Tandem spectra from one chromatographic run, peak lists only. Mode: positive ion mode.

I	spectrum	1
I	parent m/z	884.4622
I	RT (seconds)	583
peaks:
136.082:1.000
204.142:0.500
229.186:0.620
244.175:0.639
245.152:0.668
287.185:0.842
328.172:0.553
360.253:0.697
367.239:0.524
370.225:0.524
397.248:0.563
459.258:0.596
479.473:0.505
481.249:0.635
499.299:0.717
510.233:0.505
534.381:0.659
549.329:0.500
552.362:0.861
553.873:0.582
559.400:0.654
580.340:0.534
594.418:0.610
608.406:0.543
737.448:0.635
809.473:0.587
881.591:0.654
882.555:0.606

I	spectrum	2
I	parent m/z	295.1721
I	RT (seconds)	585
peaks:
98.121:0.045
102.072:0.054
103.071:0.090
104.076:0.059
106.055:0.073
106.089:0.072
113.057:0.091
117.092:0.043
119.104:0.066
120.100:1.000
121.105:0.076
130.085:0.136
132.098:0.090
144.103:0.041
152.096:0.047
171.154:0.073
181.092:0.047
183.148:0.040
188.133:0.045
191.133:0.047
204.096:0.044
204.979:0.051
205.139:0.046
217.080:0.040
222.164:0.236
223.168:0.117
267.195:0.065
273.215:0.040

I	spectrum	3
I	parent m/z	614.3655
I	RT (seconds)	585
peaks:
102.071:0.186
130.073:0.139
132.121:0.250
144.104:0.076
173.120:0.218
197.160:1.000
198.166:0.140
211.143:0.224
212.122:0.083
213.119:0.122
217.115:0.089
225.161:0.347
226.156:0.081
229.191:0.083
231.139:0.169
241.121:0.281
243.175:0.439
244.182:0.166
245.156:0.085
259.135:0.294
261.191:0.104
263.181:0.317
264.178:0.077
309.221:0.103
326.223:0.151
328.184:0.080
354.228:0.473
455.275:0.086

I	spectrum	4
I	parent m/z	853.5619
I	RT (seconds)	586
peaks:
183.178:1.000
184.105:0.046
184.185:0.097
211.179:0.273
212.186:0.056
217.168:0.067
229.188:0.103
231.209:0.127
266.158:0.380
267.163:0.058
324.280:0.130
385.251:0.581
386.257:0.170
413.252:0.769
414.256:0.182
419.297:0.045
441.383:0.368
442.393:0.077
482.316:0.067
510.321:0.270
512.323:0.044
595.422:0.544
596.435:0.101
597.438:0.071
623.426:0.542
624.424:0.157
736.538:0.095
737.546:0.058

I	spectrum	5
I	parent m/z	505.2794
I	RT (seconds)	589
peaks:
114.107:0.084
120.102:0.331
136.098:0.118
141.126:0.537
166.120:0.104
169.125:0.227
170.082:0.139
174.084:0.081
189.103:0.082
204.170:0.099
211.144:1.000
212.149:0.218
230.176:0.127
231.152:0.085
235.200:0.123
267.180:0.087
273.164:0.105
277.167:0.159
302.144:0.084
313.211:0.090
316.190:0.107
341.164:0.091
351.713:0.108
361.201:0.093
444.426:0.191
445.425:0.108
459.226:0.127
503.381:0.085

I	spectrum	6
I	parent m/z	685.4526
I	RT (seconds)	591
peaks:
103.068:0.153
120.087:0.183
124.098:0.163
183.178:0.214
229.195:0.484
244.171:0.216
288.134:0.169
326.194:0.206
327.192:0.396
338.236:0.174
352.750:0.159
360.253:0.167
397.261:0.228
401.294:0.156
425.265:0.174
461.352:0.169
470.128:0.153
475.339:0.174
476.298:0.241
540.101:0.261
572.400:1.000
573.401:0.450
622.124:0.736
633.373:0.179
669.457:0.153
683.356:0.156
683.397:0.152
683.501:0.167

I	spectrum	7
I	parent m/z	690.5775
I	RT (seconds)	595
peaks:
95.102:0.099
97.047:0.055
101.075:0.059
121.120:0.066
123.131:0.059
135.138:0.066
136.088:0.056
165.184:0.051
205.121:0.056
212.136:0.063
219.242:0.073
237.259:0.053
239.278:0.146
254.136:0.067
293.295:0.050
309.213:0.052
313.317:0.071
327.180:0.055
330.126:0.071
339.192:0.051
352.125:0.056
392.279:0.097
400.207:0.053
467.277:0.065
549.520:0.056
549.582:1.000
550.587:0.321
551.585:0.122

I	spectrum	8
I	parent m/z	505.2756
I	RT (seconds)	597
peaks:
102.071:0.113
116.093:0.097
118.111:0.131
120.099:0.540
121.107:0.165
130.079:0.095
136.097:0.125
141.125:0.171
148.089:0.080
152.080:0.088
162.096:0.146
166.113:0.269
169.128:0.447
201.158:0.099
211.143:1.000
212.151:0.084
230.175:0.100
237.152:0.106
245.216:0.083
255.209:0.119
266.220:0.205
272.133:0.097
277.163:0.093
278.192:0.089
295.188:0.090
354.199:0.100
356.227:0.082
444.423:0.205

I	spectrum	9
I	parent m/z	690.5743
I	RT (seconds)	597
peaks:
95.092:0.055
110.123:0.060
121.122:0.086
181.129:0.064
181.184:0.041
204.110:0.066
211.174:0.059
216.082:0.041
217.126:0.067
224.154:0.049
227.112:0.050
237.262:0.077
238.261:0.067
254.130:0.070
263.125:0.043
264.220:0.042
268.180:0.051
280.311:0.134
300.153:0.050
330.112:0.145
352.096:0.044
368.219:0.044
369.242:0.044
437.284:0.061
485.254:0.066
549.584:1.000
550.591:0.310
551.588:0.155

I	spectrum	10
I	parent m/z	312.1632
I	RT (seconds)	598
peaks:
100.055:0.076
112.061:0.152
138.043:0.077
146.081:0.084
149.084:0.096
155.084:0.074
156.110:0.241
157.118:0.102
160.141:0.070
163.078:0.072
168.104:0.128
170.112:0.085
174.153:0.077
182.118:0.106
187.124:0.067
188.100:0.100
194.126:0.124
200.198:0.115
214.122:0.118
218.196:0.069
226.131:0.086
229.147:0.068
241.139:0.083
249.146:0.080
257.067:0.073
268.198:0.089
295.157:1.000
296.163:0.264

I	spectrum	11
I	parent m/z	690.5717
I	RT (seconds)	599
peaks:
95.101:0.035
96.105:0.038
109.120:0.094
111.139:0.042
116.090:0.036
121.121:0.037
136.088:0.041
136.141:0.034
219.251:0.034
238.264:0.044
239.277:0.041
240.271:0.034
254.138:0.039
272.187:0.046
280.310:0.049
282.328:0.039
296.173:0.036
312.184:0.038
313.323:0.037
330.116:0.084
405.245:0.037
549.582:1.000
550.583:0.528
551.589:0.118
553.299:0.044
571.300:0.036
605.332:0.044
656.292:0.035

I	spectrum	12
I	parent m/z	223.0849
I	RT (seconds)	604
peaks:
113.017:0.231
137.094:0.580
151.046:0.163
161.156:0.163
162.042:0.201
163.111:0.157
165.044:0.195
169.055:0.257
178.113:0.167
179.150:0.269
180.082:0.141
181.067:0.215
181.132:0.179
183.167:0.187
189.016:0.151
191.050:0.221
196.101:0.135
197.005:0.187
207.000:0.165
207.069:1.000
208.076:0.263
209.042:0.398
210.052:0.167
215.017:0.171
217.009:0.173

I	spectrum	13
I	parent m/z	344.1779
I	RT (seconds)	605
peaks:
97.056:0.056
99.059:0.076
109.116:0.096
113.130:0.086
123.098:0.050
125.083:0.057
127.146:0.047
136.082:0.114
138.115:0.052
141.125:0.418
142.122:0.057
145.110:0.053
154.116:0.061
158.079:0.048
170.191:0.059
179.070:0.050
185.112:0.052
186.105:0.090
188.101:0.072
198.087:0.061
211.142:0.283
225.187:0.050
240.272:1.000
241.276:0.277
242.279:0.072
246.183:0.072
255.113:0.049
302.188:0.048

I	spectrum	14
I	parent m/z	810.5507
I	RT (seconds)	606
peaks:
154.114:0.051
179.147:0.068
183.181:0.307
184.177:0.057
211.177:0.084
229.193:1.000
237.145:0.058
244.161:0.055
283.160:0.051
324.277:0.075
330.112:0.073
344.256:0.060
367.211:0.054
372.256:0.179
394.306:0.053
399.229:0.072
418.268:0.061
439.373:0.194
440.370:0.072
441.386:0.077
456.310:0.056
463.225:0.068
469.324:0.629
470.323:0.080
554.427:0.067
582.427:0.133
644.135:0.051
810.559:0.073

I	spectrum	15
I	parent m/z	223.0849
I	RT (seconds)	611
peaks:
105.090:0.172
107.104:0.213
121.094:0.298
133.034:0.177
136.082:0.223
137.093:1.000
138.054:0.183
138.104:0.183
148.127:0.232
155.998:0.206
165.005:0.202
168.121:0.174
169.060:0.255
179.150:0.236
181.000:0.166
183.110:0.198
186.218:0.183
191.029:0.596
193.029:0.298
195.033:0.274
195.105:0.166
207.067:0.445
207.117:0.228
208.066:0.187
209.045:0.873
210.046:0.289
211.031:0.177
215.018:0.245

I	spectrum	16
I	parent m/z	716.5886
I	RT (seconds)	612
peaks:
98.082:0.091
120.102:0.096
135.140:0.105
183.179:0.078
184.082:0.080
197.161:0.107
230.074:0.075
237.264:0.314
243.168:0.098
265.301:0.143
272.159:0.091
280.315:0.156
298.233:0.091
308.347:0.133
343.226:0.111
355.188:0.075
360.258:0.093
366.189:0.117
411.294:0.077
430.274:0.154
441.238:0.101
572.578:0.095
575.602:0.943
576.602:0.329
577.617:1.000
578.597:0.083
643.363:0.075
713.529:0.086

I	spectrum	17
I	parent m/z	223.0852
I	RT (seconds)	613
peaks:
106.083:0.138
107.064:0.228
107.102:0.198
112.059:0.120
123.100:0.172
125.094:0.243
127.096:0.157
137.091:0.242
160.129:0.127
161.138:0.190
162.092:0.130
163.079:0.117
165.006:0.242
177.114:0.143
178.083:0.122
181.169:0.133
191.034:0.610
192.025:0.153
207.066:1.000
209.006:0.123
209.051:0.573
210.045:0.418
220.116:0.130
221.161:0.115

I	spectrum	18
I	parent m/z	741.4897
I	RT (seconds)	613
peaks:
103.098:0.093
120.098:0.279
136.088:0.104
183.179:0.096
189.147:0.092
227.156:0.108
244.170:0.123
245.132:0.333
255.154:0.557
256.159:0.173
283.154:1.000
284.160:0.305
284.201:0.100
302.159:0.143
309.175:0.098
314.223:0.102
330.113:0.203
371.225:0.147
380.227:0.807
381.226:0.313
417.218:0.180
452.272:0.106
465.325:0.152
466.334:0.127
493.331:0.396
603.630:0.132
607.422:0.094
739.431:0.101

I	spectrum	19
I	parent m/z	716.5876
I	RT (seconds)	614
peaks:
95.102:0.208
110.093:0.083
136.084:0.114
137.157:0.082
182.106:0.082
197.115:0.082
237.257:0.102
239.279:0.091
261.143:0.096
265.296:0.146
266.294:0.101
280.309:0.134
286.223:0.096
298.179:0.086
300.161:0.098
312.191:0.095
329.246:0.081
330.114:0.160
339.340:0.121
385.300:0.088
426.312:0.084
445.301:0.100
575.607:1.000
576.601:0.395
577.611:0.489
578.572:0.082
578.629:0.297
671.571:0.086

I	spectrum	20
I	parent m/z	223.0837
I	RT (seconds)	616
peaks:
107.068:0.108
133.028:0.085
133.099:0.078
134.082:0.089
137.028:0.101
137.095:0.079
138.047:0.075
138.077:0.064
148.098:0.086
150.151:0.074
151.147:0.072
152.056:0.074
172.044:0.063
176.135:0.063
181.165:0.081
190.986:0.067
191.031:0.541
192.029:0.074
193.036:0.078
195.035:0.075
195.100:0.079
196.122:0.116
197.009:0.088
207.064:0.707
208.070:0.121
209.046:1.000
210.046:0.161
211.046:0.099

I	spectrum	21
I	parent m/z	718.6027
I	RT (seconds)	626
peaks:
95.099:0.066
97.116:0.047
98.122:0.050
121.118:0.074
123.066:0.053
135.138:0.085
155.098:0.047
165.198:0.054
209.220:0.046
217.111:0.055
237.265:0.245
239.275:0.099
247.286:0.058
264.931:0.045
265.292:0.052
272.177:0.053
280.300:0.096
308.341:0.097
311.312:0.071
338.277:0.055
391.129:0.050
495.319:0.050
575.597:0.961
576.599:0.459
577.613:1.000
578.614:0.340
579.628:0.098
702.347:0.047

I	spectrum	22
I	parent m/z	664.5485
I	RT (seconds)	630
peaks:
99.106:0.083
109.121:0.101
187.140:0.124
201.155:0.124
203.143:0.079
211.245:0.098
229.187:0.126
239.278:0.130
257.138:0.081
263.193:0.094
283.094:0.082
285.293:0.105
293.196:0.109
317.198:0.125
331.138:0.183
335.277:0.077
338.299:0.080
351.285:0.096
353.283:0.094
377.297:0.081
386.218:0.082
399.236:0.100
415.222:0.134
523.558:1.000
524.561:0.592
576.316:0.094
622.125:0.361
647.303:0.077

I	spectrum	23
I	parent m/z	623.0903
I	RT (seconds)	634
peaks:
126.011:0.046
269.979:0.060
289.992:0.068
290.975:0.065
291.989:0.048
311.998:0.044
330.012:0.060
332.010:0.122
352.016:0.108
352.999:0.054
354.017:0.085
394.031:0.255
396.034:0.053
414.045:0.173
415.031:0.045
416.038:0.143
456.062:0.185
458.052:0.068
476.070:0.189
478.067:0.421
540.092:1.000
541.093:0.130
558.108:0.315
559.112:0.043
621.524:0.048

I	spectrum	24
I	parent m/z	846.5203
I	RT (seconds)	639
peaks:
107.103:0.039
111.100:0.043
119.105:0.876
120.108:0.188
129.072:0.046
135.102:0.277
145.124:0.039
147.087:0.236
273.197:0.045
281.187:0.332
282.189:0.071
295.167:0.062
317.063:0.041
337.295:0.060
353.242:0.040
389.251:0.041
415.279:0.665
416.288:0.133
417.288:0.154
431.281:0.040
437.270:1.000
438.274:0.096
449.240:0.041
449.367:0.042
469.250:0.050
484.202:0.039
744.956:0.041
827.481:0.043

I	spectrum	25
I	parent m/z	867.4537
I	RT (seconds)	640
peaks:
120.089:0.066
120.116:0.072
127.096:0.073
155.107:0.064
333.137:0.060
348.126:0.068
392.314:0.069
402.300:0.065
427.218:0.070
437.172:0.062
437.259:0.223
453.243:1.000
454.238:0.162
455.244:0.125
456.244:0.081
495.292:0.085
553.245:0.060
560.276:0.061
563.360:0.075
563.589:0.295
564.595:0.086
577.291:0.070
626.295:0.078
630.281:0.085
647.387:0.070
678.338:0.063
783.666:0.066
865.482:0.076

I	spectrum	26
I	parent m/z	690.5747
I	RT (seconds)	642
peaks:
95.100:0.028
109.118:0.021
121.120:0.045
123.140:0.021
135.139:0.044
237.260:0.095
239.277:0.095
240.278:0.024
280.311:0.074
282.323:0.027
311.310:0.025
313.325:0.040
549.577:1.000
550.581:0.369
551.588:0.130
552.584:0.020

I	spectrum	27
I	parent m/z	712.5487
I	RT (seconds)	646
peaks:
102.069:0.056
111.097:0.053
120.985:0.118
123.134:0.067
136.085:0.079
164.034:0.243
182.079:0.052
192.046:0.056
219.245:0.074
237.259:0.110
265.292:0.083
280.313:0.049
298.976:0.050
313.068:0.052
339.350:0.049
376.218:0.050
386.090:0.049
413.268:0.068
515.313:0.062
549.578:0.121
550.575:0.107
571.353:0.049
571.566:0.322
572.577:0.090
573.577:0.053
575.599:1.000
627.365:0.049
669.548:0.114

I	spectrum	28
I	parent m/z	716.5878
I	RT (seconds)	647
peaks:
95.100:0.038
109.116:0.058
121.118:0.075
123.135:0.048
135.137:0.078
164.035:0.090
192.079:0.036
237.261:0.096
243.168:0.042
244.170:0.044
265.301:0.068
280.311:0.145
282.341:0.038
308.342:0.117
309.350:0.045
311.312:0.042
335.269:0.061
339.348:0.060
437.267:0.058
551.588:0.050
575.598:0.928
576.598:0.396
577.614:1.000
578.615:0.263
579.608:0.043
670.555:0.048
713.476:0.048
713.612:0.036

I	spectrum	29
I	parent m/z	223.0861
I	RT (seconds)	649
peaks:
106.020:0.490
135.065:0.605
149.049:0.490
163.132:0.633
165.102:0.653
178.123:0.564
189.043:0.456
191.035:0.653
192.035:0.830
207.067:0.769
208.066:0.660
209.041:1.000

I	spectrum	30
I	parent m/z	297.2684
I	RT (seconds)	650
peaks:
99.097:0.117
102.052:0.090
106.079:0.109
107.103:0.092
127.090:0.134
135.140:0.118
147.089:0.088
164.054:0.089
167.107:0.089
179.176:0.095
189.171:0.087
191.157:0.095
203.214:0.123
208.075:0.120
210.044:0.087
225.078:0.307
229.037:0.173
242.144:0.122
265.062:0.345
266.070:0.163
267.039:0.355
269.041:0.186
279.271:0.139
281.094:0.340
282.100:0.181
283.077:1.000
284.075:0.164
285.089:0.112

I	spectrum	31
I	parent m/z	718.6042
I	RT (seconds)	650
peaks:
95.099:0.045
97.116:0.076
109.118:0.067
111.133:0.039
121.118:0.036
123.138:0.045
135.134:0.034
149.154:0.034
151.165:0.036
165.191:0.044
237.259:0.062
239.274:0.034
244.133:0.032
265.298:0.148
280.309:0.069
282.322:0.028
308.349:0.057
311.310:0.072
313.317:0.049
407.149:0.028
407.254:0.028
575.596:0.891
575.675:0.032
576.604:0.449
577.612:1.000
578.617:0.317
579.626:0.106
580.628:0.047

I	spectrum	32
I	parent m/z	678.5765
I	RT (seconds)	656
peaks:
125.154:0.074
151.177:0.082
212.201:0.072
265.132:0.082
268.165:0.078
295.160:0.075
296.255:0.081
298.231:0.070
299.236:0.070
300.162:0.081
313.323:0.077
319.270:0.138
321.368:0.075
361.312:0.086
362.202:0.082
379.172:0.071
405.119:0.082
423.239:0.071
431.275:0.071
437.281:0.092
535.546:0.078
536.546:0.072
537.572:1.000
538.574:0.257
539.587:0.090
560.362:0.073
617.368:0.094
635.366:0.092

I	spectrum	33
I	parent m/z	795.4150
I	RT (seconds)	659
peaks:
125.077:0.320
126.083:0.328
140.094:0.306
197.123:0.401
219.114:0.338
235.038:0.303
246.088:0.387
252.063:0.324
311.202:0.303
337.153:0.320
345.158:0.306
382.170:0.296
382.211:0.296
383.259:0.345
402.288:0.328
402.319:0.317
423.263:0.401
424.198:0.359
424.267:0.303
441.256:0.331
450.219:0.313
460.317:0.296
473.274:0.444
502.178:0.349
518.220:0.324
705.470:1.000
736.492:0.373
749.451:0.954

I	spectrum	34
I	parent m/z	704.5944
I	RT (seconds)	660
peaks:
95.099:0.076
123.136:0.068
147.102:0.065
173.155:0.067
182.927:0.088
186.114:0.086
265.134:0.065
268.182:0.074
280.312:0.067
299.155:0.089
311.302:0.081
339.348:0.079
352.233:0.101
356.116:0.107
358.200:0.087
369.205:0.072
398.227:0.071
451.291:0.064
459.391:0.071
465.251:0.073
487.354:0.083
491.287:0.074
542.279:0.063
561.578:0.075
563.593:1.000
564.593:0.372
565.604:0.108
701.352:0.069

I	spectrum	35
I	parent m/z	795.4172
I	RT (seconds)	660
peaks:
103.141:0.298
104.108:0.350
162.077:0.325
193.113:0.313
215.125:0.411
237.123:0.301
244.162:0.295
283.119:0.331
321.293:0.371
357.188:0.396
362.176:0.430
411.273:0.316
420.238:0.304
437.260:0.304
438.328:0.380
479.305:0.313
480.147:0.298
535.367:0.473
543.261:0.399
589.226:0.313
644.436:0.301
659.442:0.571
660.472:0.328
705.448:1.000
749.436:0.715
749.963:0.316
793.477:0.362
793.582:0.328

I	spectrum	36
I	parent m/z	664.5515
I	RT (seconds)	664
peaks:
95.103:0.101
109.119:0.051
125.147:0.039
153.078:0.040
167.092:0.051
175.006:0.041
211.239:0.071
239.282:0.146
247.059:0.040
267.077:0.049
281.159:0.039
284.208:0.050
285.299:0.044
309.290:0.040
316.162:0.046
319.275:0.083
355.316:0.052
361.157:0.046
374.197:0.043
383.242:0.040
393.251:0.051
393.324:0.040
418.227:0.039
480.205:0.039
523.558:1.000
524.559:0.413
525.550:0.083
622.142:0.140

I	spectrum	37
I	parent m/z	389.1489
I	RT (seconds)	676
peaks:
120.927:0.110
124.095:0.074
134.091:0.073
136.081:0.084
140.095:0.122
146.051:0.068
147.102:0.074
153.127:0.093
163.136:0.092
167.078:0.234
177.092:0.079
191.205:0.094
223.100:0.518
223.173:0.076
225.077:1.000
226.080:0.576
227.075:0.301
227.102:0.080
228.054:0.074
229.086:0.070
231.114:0.082
238.063:0.070
281.097:0.121
282.207:0.067
299.111:0.342
301.132:0.097
301.158:0.070
304.077:0.114

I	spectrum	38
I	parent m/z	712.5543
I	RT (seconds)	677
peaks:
97.117:0.067
120.986:0.243
121.117:0.122
123.136:0.094
135.135:0.068
149.045:0.063
164.034:0.848
211.164:0.064
218.847:0.064
231.152:0.077
237.262:0.099
265.297:0.125
338.198:0.065
399.196:0.083
413.275:0.073
549.575:0.411
550.582:0.230
551.592:0.149
571.560:0.345
572.564:0.247
573.582:0.086
574.601:0.099
575.595:1.000
576.597:0.097
607.382:0.063
669.546:0.322
670.563:0.198
709.410:0.065

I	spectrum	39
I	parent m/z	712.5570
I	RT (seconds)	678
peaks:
120.985:0.226
121.120:0.090
131.054:0.057
135.135:0.098
146.018:0.092
164.034:0.394
177.061:0.061
219.244:0.103
237.134:0.054
237.266:0.066
265.294:0.066
280.307:0.125
307.287:0.070
308.353:0.061
339.343:0.055
353.226:0.052
381.335:0.064
416.296:0.052
469.223:0.060
549.576:0.277
550.587:0.106
551.582:0.103
571.559:0.302
572.565:0.117
573.574:0.086
575.592:1.000
669.544:0.240
670.560:0.073

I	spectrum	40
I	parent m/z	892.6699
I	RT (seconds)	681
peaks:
97.119:0.063
109.115:0.058
151.155:0.053
164.038:0.055
188.121:0.154
203.167:0.056
220.085:0.062
250.078:0.081
268.096:0.062
304.122:0.138
305.120:0.054
309.186:0.057
326.116:0.115
359.248:0.057
415.180:0.051
482.048:0.062
491.441:0.058
520.261:0.071
558.405:0.071
560.640:0.059
589.614:1.000
590.624:0.241
591.612:0.067
593.597:0.061
829.545:0.057
856.706:0.053
888.703:0.059
889.688:0.055

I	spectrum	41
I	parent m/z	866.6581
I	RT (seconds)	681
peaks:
131.058:0.078
137.152:0.082
140.094:0.068
176.091:0.081
188.091:0.078
195.130:0.067
220.073:0.193
223.215:0.065
233.134:0.071
297.064:0.076
304.125:0.068
361.311:0.072
377.317:0.067
400.256:0.066
470.117:0.063
487.396:0.063
492.238:0.068
508.302:0.077
532.494:0.071
533.351:0.067
563.596:1.000
564.594:0.585
565.608:0.081
575.599:0.082
631.345:0.064
649.295:0.065
732.429:0.066
849.679:0.065

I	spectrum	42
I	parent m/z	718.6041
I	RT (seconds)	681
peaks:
95.101:0.053
107.104:0.034
110.121:0.024
121.118:0.067
123.133:0.029
123.146:0.028
135.137:0.053
137.154:0.030
149.153:0.070
165.193:0.035
191.208:0.035
219.244:0.050
237.259:0.069
239.276:0.049
247.282:0.069
265.296:0.083
266.301:0.026
282.329:0.060
308.348:0.045
311.297:0.033
313.323:0.039
339.347:0.044
340.351:0.033
575.595:0.718
576.597:0.243
577.612:1.000
578.615:0.381
579.618:0.088

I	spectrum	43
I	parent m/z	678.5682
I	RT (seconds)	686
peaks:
137.156:0.074
175.135:0.039
194.080:0.037
198.924:0.040
206.050:0.056
207.245:0.073
211.119:0.057
217.141:0.037
239.267:0.052
268.305:0.094
283.192:0.036
285.191:0.059
301.193:0.046
321.294:0.058
378.326:0.042
379.261:0.040
416.185:0.040
434.186:0.041
435.194:0.040
461.217:0.035
519.755:0.040
526.373:0.042
537.578:1.000
538.575:0.392
539.600:0.069
551.424:0.040
592.378:0.039
676.341:0.061

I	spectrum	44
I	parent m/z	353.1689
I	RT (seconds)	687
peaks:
112.093:0.050
147.111:0.164
150.127:0.054
159.105:0.047
159.125:0.079
161.131:0.042
164.112:0.045
168.138:0.051
173.105:0.049
173.134:0.195
175.114:1.000
176.114:0.122
181.094:0.047
184.124:0.044
187.154:0.058
189.131:0.179
202.146:0.052
203.145:0.046
207.133:0.053
211.178:0.051
214.166:0.043
215.153:0.061
233.120:0.043
271.208:0.042
291.184:0.068
307.215:0.042
309.187:0.055
310.193:0.110

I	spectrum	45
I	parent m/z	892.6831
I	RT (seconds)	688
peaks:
152.092:0.084
188.115:0.049
194.167:0.047
206.145:0.052
220.073:0.210
231.190:0.053
235.168:0.051
265.152:0.046
288.217:0.047
313.208:0.049
326.108:0.075
347.165:0.046
356.086:0.054
357.195:0.046
398.302:0.050
438.399:0.058
475.328:0.045
521.274:0.048
523.220:0.050
569.320:0.046
583.617:0.050
589.614:1.000
590.620:0.467
591.585:0.059
591.627:0.213
808.699:0.095
838.721:0.047
856.699:0.061

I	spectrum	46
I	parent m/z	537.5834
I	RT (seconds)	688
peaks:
137.075:0.067
153.153:0.066
185.082:0.079
193.195:0.062
211.108:0.057
223.099:0.089
226.095:0.059
233.181:0.059
254.288:0.086
259.180:0.060
273.018:0.066
279.223:0.081
281.187:0.076
281.277:0.062
281.342:0.129
282.326:1.000
283.331:0.233
291.255:0.071
297.058:0.074
299.356:0.347
305.260:0.077
306.296:0.060
337.293:0.064
355.136:0.074
461.348:0.074
476.217:0.060
485.398:0.098
535.376:0.089

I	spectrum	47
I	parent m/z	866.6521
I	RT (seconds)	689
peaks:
155.115:0.047
164.952:0.051
206.134:0.052
220.071:0.110
250.088:0.094
272.096:0.053
282.224:0.047
283.152:0.046
286.117:0.064
287.203:0.061
301.356:0.051
304.126:0.150
313.330:0.092
314.176:0.048
440.167:0.046
471.115:0.049
482.192:0.053
494.345:0.052
502.226:0.065
549.586:0.046
554.096:0.055
561.575:0.048
563.598:1.000
564.605:0.279
567.594:0.057
782.655:0.055
782.693:0.067
863.609:0.052

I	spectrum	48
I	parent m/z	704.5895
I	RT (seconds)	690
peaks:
96.108:0.071
107.102:0.072
111.099:0.075
121.119:0.071
123.139:0.083
138.080:0.072
167.089:0.080
223.099:0.088
239.272:0.097
252.092:0.071
253.294:0.088
265.151:0.074
280.309:0.139
285.057:0.075
339.336:0.088
351.184:0.078
355.130:0.195
356.127:0.096
372.179:0.084
401.295:0.079
431.269:0.072
561.584:0.163
562.609:0.088
563.597:1.000
564.593:0.307
565.592:0.296
566.611:0.089
701.541:0.071

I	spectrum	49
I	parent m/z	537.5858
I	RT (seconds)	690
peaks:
99.059:0.064
106.090:0.060
107.104:0.056
110.121:0.060
130.072:0.062
134.097:0.049
136.085:0.059
136.099:0.048
137.083:0.050
151.097:0.069
173.124:0.070
176.040:0.054
193.070:0.049
223.104:0.071
268.173:0.062
281.341:0.320
282.327:1.000
283.330:0.272
285.078:0.120
286.090:0.050
293.186:0.061
299.344:0.113
310.353:0.053
335.262:0.053
379.179:0.053
461.365:0.071
485.385:0.100
535.394:0.091

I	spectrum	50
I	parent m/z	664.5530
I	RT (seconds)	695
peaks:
95.105:0.096
109.125:0.067
119.039:0.091
122.095:0.081
123.066:0.073
135.104:0.083
136.086:0.086
159.007:0.064
196.111:0.129
211.240:0.348
238.149:0.078
273.259:0.065
291.277:0.110
293.189:0.064
305.302:0.110
320.240:0.067
322.143:0.065
332.187:0.068
337.289:0.098
351.239:0.088
372.266:0.073
495.355:0.081
523.558:1.000
524.560:0.229
620.371:0.066
622.126:0.108
661.538:0.073
661.658:0.114

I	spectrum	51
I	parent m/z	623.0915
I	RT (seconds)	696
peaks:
287.995:0.060
289.992:0.089
290.981:0.057
291.988:0.053
311.996:0.042
330.014:0.050
332.007:0.138
334.010:0.051
352.018:0.088
353.005:0.052
354.015:0.057
374.028:0.056
394.035:0.251
396.038:0.079
412.053:0.042
414.045:0.215
416.038:0.144
456.063:0.200
458.064:0.051
476.074:0.318
478.070:0.452
479.073:0.093
494.088:0.044
540.098:1.000
541.100:0.139
558.114:0.268

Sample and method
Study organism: Colostethus panamansis
Acquired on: maXis
Setting: dorsal skin
Medium: R2A broth
Extract: ethyl acetate
Dataset: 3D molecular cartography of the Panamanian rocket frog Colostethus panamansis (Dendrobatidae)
